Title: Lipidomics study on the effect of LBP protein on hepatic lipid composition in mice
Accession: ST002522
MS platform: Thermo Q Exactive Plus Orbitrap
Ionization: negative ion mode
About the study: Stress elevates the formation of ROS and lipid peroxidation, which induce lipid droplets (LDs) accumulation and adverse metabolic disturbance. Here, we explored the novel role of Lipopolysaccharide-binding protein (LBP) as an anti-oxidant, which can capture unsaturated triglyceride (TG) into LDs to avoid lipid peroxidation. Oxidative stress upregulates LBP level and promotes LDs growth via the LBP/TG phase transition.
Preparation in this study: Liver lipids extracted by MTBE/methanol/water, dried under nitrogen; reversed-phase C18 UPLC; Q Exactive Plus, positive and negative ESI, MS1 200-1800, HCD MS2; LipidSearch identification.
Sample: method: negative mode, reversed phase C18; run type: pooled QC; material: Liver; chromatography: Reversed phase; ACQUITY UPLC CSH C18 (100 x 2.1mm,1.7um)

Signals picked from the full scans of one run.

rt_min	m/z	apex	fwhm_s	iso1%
11.60	854.5106	1.4e5	7	-
11.60	910.5802	1.4e5	8	-
11.60	214.9053	1.3e5	7	-
11.60	940.5279	1.2e5	7	-
11.60	1056.5627	1.2e5	5	-
11.60	214.6610	1.1e5	10	-
11.60	942.5813	1.1e5	5	93
11.60	241.1426	9.2e4	53	-
11.62	564.5327	4.3e5	7	-
11.62	649.5490	2.2e5	7	-
11.62	709.4547	1.9e5	7	-
11.62	1558.1703	1.4e5	5	109
11.62	763.4010	1.3e5	7	-
11.62	341.2674	8.4e4	50	-
11.64	707.5242	8.9e5	5	37
11.64	782.5663	8.9e5	7	55
11.64	653.4883	7.2e5	7	42
11.64	663.5172	6.3e5	7	43
11.64	678.5253	4.0e5	7	43
11.64	820.5423	2.4e5	7	-
11.64	706.5264	2.0e5	5	-
11.64	644.4585	9.7e4	5	-
11.67	1016.4992	2.0e5	9	76
11.67	298.2448	1.0e5	174	-
11.69	948.5127	7.0e5	9	52
11.69	874.5091	4.4e5	7	47
11.69	890.4799	3.7e5	8	50
11.69	888.5689	3.3e5	8	50
11.69	942.4955	3.2e5	8	37
11.69	802.5089	3.1e5	8	54
11.69	1490.1064	2.8e5	5	92
11.69	958.4669	2.5e5	8	36
11.69	828.5138	2.3e5	8	-
11.69	829.5259	2.3e5	8	35
11.69	842.5185	2.0e5	8	60
11.69	864.5015	1.8e5	7	-
11.69	1512.0891	1.8e5	5	110
11.69	870.4956	1.8e5	11	-
11.69	896.5001	1.3e5	12	-
11.69	1026.4555	1.3e5	7	-
